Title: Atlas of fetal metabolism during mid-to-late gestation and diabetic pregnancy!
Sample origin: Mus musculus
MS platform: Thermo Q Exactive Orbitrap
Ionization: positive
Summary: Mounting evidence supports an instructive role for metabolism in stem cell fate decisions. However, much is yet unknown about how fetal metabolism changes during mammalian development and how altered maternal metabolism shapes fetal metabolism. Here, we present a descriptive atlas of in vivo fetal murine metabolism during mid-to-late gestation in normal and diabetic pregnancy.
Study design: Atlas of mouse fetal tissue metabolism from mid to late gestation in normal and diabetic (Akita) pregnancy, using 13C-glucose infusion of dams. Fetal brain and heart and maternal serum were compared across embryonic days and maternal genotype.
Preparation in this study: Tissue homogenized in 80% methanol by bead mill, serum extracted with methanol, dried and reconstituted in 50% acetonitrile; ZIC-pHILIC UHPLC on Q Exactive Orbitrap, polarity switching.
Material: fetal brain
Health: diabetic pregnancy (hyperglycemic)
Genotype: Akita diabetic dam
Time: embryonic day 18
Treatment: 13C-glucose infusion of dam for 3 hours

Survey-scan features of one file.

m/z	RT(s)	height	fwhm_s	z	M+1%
214.1246	1323	3.6e3	27	-	-
188.0238	1327	6.9e3	198	-	-
419.9136	1327	6.4e3	149	-	-
271.0892	1327	4.9e3	93	-	-
253.1463	1327	4.1e3	41	-	-
250.9932	1330	3.7e4	170	-	-
351.9359	1330	3.7e4	176	-	-
162.0755	1330	8.1e3	225	-	-
203.0058	1330	6.5e3	156	-	-
191.0269	1330	5.8e3	160	-	-
218.9835	1330	5.7e3	149	-	-
164.0242	1330	5.5e3	150	-	-
118.0055	1330	5.3e3	142	-	-
352.9197	1330	3.9e3	41	-	-
342.2007	1330	3.8e3	27	-	-
173.0164	1334	2.9e4	167	-	-
180.0438	1334	2.8e4	214	-	-
145.0184	1334	2.3e4	408	-	-
269.0035	1334	1.7e4	163	-	-
216.0472	1334	1.4e4	160	-	-
168.0432	1334	1.2e4	219	-	-
215.9728	1334	1.2e4	157	-	-
199.9794	1334	1.1e4	167	-	-
167.0462	1334	9.7e3	215	-	-
174.0128	1334	7.0e3	153	-	-
245.0190	1334	6.6e3	157	-	-
223.0498	1334	6.0e3	191	-	-
375.9238	1334	6.0e3	125	-	-
136.0753	1334	5.2e3	215	-	-
273.9589	1337	6.3e4	170	-	-
97.9915	1337	3.7e4	191	-	-
121.0187	1337	2.8e4	226	-	-
233.9668	1337	1.7e4	170	-	-
162.0448	1337	1.4e4	212	-	-
165.0670	1337	1.3e4	208	-	-
156.0022	1337	1.1e4	153	-	-
281.9694	1337	4.9e3	142	-	-
284.2936	1337	4.0e3	20	-	-
161.0916	1337	4.0e3	41	-	-
95.0398	1340	1.3e4	187	-	-
282.9719	1340	1.2e4	149	-	-
203.9930	1340	7.3e3	146	-	-
437.9231	1340	6.4e3	146	-	-
199.0137	1340	4.4e3	87	-	-
415.9144	1340	4.2e3	38	-	-
304.9861	1340	3.7e3	38	-	-
174.0004	1344	2.6e4	167	-	-
403.9361	1344	8.7e3	142	-	-
337.9391	1344	7.5e3	153	-	-
224.0749	1344	5.3e3	146	-	-
174.0756	1344	3.5e3	44	-	-
212.1170	1347	9.4e3	55	-	-
159.0072	1347	6.8e3	208	-	-
143.0698	1347	4.4e3	37	-	-
312.9989	1351	4.5e3	79	-	-
166.0457	1354	8.0e4	229	-	-
212.1772	1354	6.7e4	37	-	-
182.0231	1354	6.0e4	215	-	-
124.0409	1354	1.0e4	184	-	-
284.9869	1354	4.7e3	34	-	-
139.0175	1357	1.3e5	201	1	6
212.0615	1357	6.0e4	51	-	-
141.0505	1357	4.6e4	208	1	13
135.0663	1357	4.5e4	187	-	-
122.0061	1357	4.3e4	163	-	-
120.9721	1357	4.2e4	163	-	-
136.9494	1357	1.8e4	156	-	-
195.9766	1357	1.7e4	135	-	-
140.9967	1357	1.7e4	219	-	-
96.9575	1357	1.5e4	160	-	-
239.9632	1357	1.3e4	146	-	-
197.0084	1357	1.3e4	142	-	-
157.0280	1357	1.3e4	191	-	-
125.0377	1357	1.1e4	191	-	-
143.0299	1357	7.5e3	201	-	-
304.9356	1357	6.9e3	149	-	-
220.9187	1357	6.6e3	149	-	-
212.1302	1361	6.3e4	24	-	-
202.9210	1361	4.9e4	160	-	-
186.9435	1361	4.8e4	163	-	-
137.9834	1361	4.6e4	170	-	-
162.9285	1361	3.8e4	163	-	-
203.9551	1361	2.9e4	167	-	-
274.0558	1361	2.4e4	142	-	-
291.0674	1361	2.2e4	124	-	-
290.0335	1361	1.9e4	128	-	-
275.0899	1361	1.9e4	156	-	-
163.0323	1361	1.6e4	167	-	-
198.0965	1361	1.4e4	128	-	-
356.0044	1361	9.6e3	156	-	-
234.9172	1361	9.4e3	20	-	-
261.9449	1361	7.2e3	149	-	-
340.0276	1361	7.0e3	153	-	-
188.9410	1361	7.0e3	156	-	-
129.0656	1361	5.6e3	215	-	-
128.9532	1364	8.9e4	180	-	-
256.0579	1364	3.9e4	180	-	-
257.1518	1364	2.1e4	100	-	-
173.1280	1364	1.7e4	225	-	-
212.0327	1364	1.5e4	184	-	-
126.0524	1364	1.4e4	31	-	-
202.0679	1364	1.2e4	156	-	-
166.9744	1364	1.1e4	184	-	-
340.0398	1364	6.4e3	156	-	-
212.1048	1368	6.9e4	218	-	-
212.1028	1368	4.3e4	215	-	-
212.0806	1368	2.8e4	176	-	-
212.1380	1368	2.2e4	24	-	-
394.3514	1368	1.5e4	20	-	-
212.0777	1368	1.4e4	176	-	-
212.0719	1368	1.3e4	80	-	-
243.1369	1368	1.2e4	37	-	-
296.0503	1368	1.1e4	24	-	-
526.4295	1368	8.2e3	14	-	-
432.2363	1371	1.0e5	24	1	27
212.0140	1371	7.2e4	24	-	-
214.0983	1371	7.2e4	228	1	12
329.0037	1371	4.3e4	24	-	-
304.2470	1371	4.0e4	24	-	-
332.2781	1371	3.7e4	20	-	-
346.9805	1371	3.5e4	173	-	-
315.2517	1371	3.3e4	20	-	-
288.2521	1371	2.8e4	24	-	-
378.8990	1371	2.0e4	176	-	-
177.0542	1371	2.0e4	24	-	-
375.9358	1371	2.0e4	176	-	-
212.0528	1371	1.8e4	187	-	-
249.1843	1371	1.8e4	20	-	-
316.2832	1371	1.8e4	20	-	-
452.8795	1371	1.7e4	24	-	-
335.1564	1371	1.6e4	27	-	-
350.3250	1371	1.6e4	20	-	-
310.2000	1371	1.5e4	27	-	-
438.3771	1371	1.5e4	24	-	-
122.0810	1371	1.4e4	225	-	-
246.1953	1371	1.3e4	17	-	-
257.2211	1371	1.3e4	20	-	-
299.2571	1371	1.2e4	27	-	-
482.4029	1371	1.2e4	14	-	-
267.1707	1371	1.1e4	17	-	-
311.9436	1371	1.0e4	159	-	-
408.3669	1371	1.0e4	14	-	-
380.2991	1371	9.8e3	14	-	-
331.2005	1371	9.7e3	14	-	-
150.0757	1371	6.7e3	271	-	-
135.0801	1371	6.3e3	64	-	-
290.2678	1374	1.7e5	24	1	16
149.0229	1374	1.4e5	24	1	9
447.9127	1374	1.2e5	17	-	-
449.9099	1374	9.2e4	17	-	-
278.2104	1374	8.5e4	20	1	18
430.8864	1374	8.3e4	17	-	-
432.8835	1374	7.7e4	17	-	-
212.0859	1374	7.1e4	34	-	-
415.2097	1374	6.5e4	20	1	25
445.9160	1374	5.9e4	17	-	-
428.8894	1374	5.2e4	17	-	-
327.0067	1374	4.7e4	27	-	-
295.2369	1374	4.5e4	20	-	-
451.9070	1374	3.6e4	17	-	-
215.0933	1374	3.6e4	218	-	-
258.2053	1374	3.5e4	24	-	-
258.2418	1374	3.5e4	20	-	-
318.2990	1374	3.2e4	20	-	-
223.0957	1374	3.1e4	20	-	-
434.8802	1374	3.1e4	17	-	-
244.2261	1374	3.0e4	20	-	-
267.2054	1374	2.5e4	17	-	-
353.2649	1374	2.4e4	17	-	-
423.2474	1374	2.4e4	27	-	-
222.1482	1374	2.2e4	20	-	-
381.2958	1374	2.1e4	17	-	-
216.1952	1374	2.0e4	20	-	-
186.1483	1374	1.9e4	38	-	-
240.1699	1374	1.8e4	27	-	-
226.1791	1374	1.8e4	27	-	-
262.2368	1374	1.7e4	20	-	-
348.3092	1374	1.6e4	14	-	-
306.2990	1374	1.6e4	14	-	-
230.2104	1374	1.6e4	14	-	-
313.9820	1374	1.6e4	38	-	-
370.9805	1374	1.5e4	38	-	-
174.1484	1374	1.5e4	24	-	-
373.9436	1374	1.5e4	169	-	-
268.1895	1374	1.5e4	24	-	-
545.9967	1374	1.5e4	27	-	-
331.0009	1374	1.4e4	24	-	-
286.2731	1374	1.4e4	17	-	-
376.3407	1374	1.4e4	17	-	-
336.3247	1374	1.4e4	13	-	-
242.2104	1374	1.3e4	20	-	-
286.2002	1374	1.3e4	27	-	-
232.1899	1374	1.3e4	17	-	-
213.1840	1374	1.3e4	27	-	-
255.2310	1374	1.3e4	24	-	-
293.2210	1374	1.2e4	17	-	-
240.1952	1374	1.2e4	17	-	-
236.1634	1374	1.2e4	17	-	-
209.1893	1374	1.2e4	17	-	-
269.1846	1374	1.2e4	17	-	-
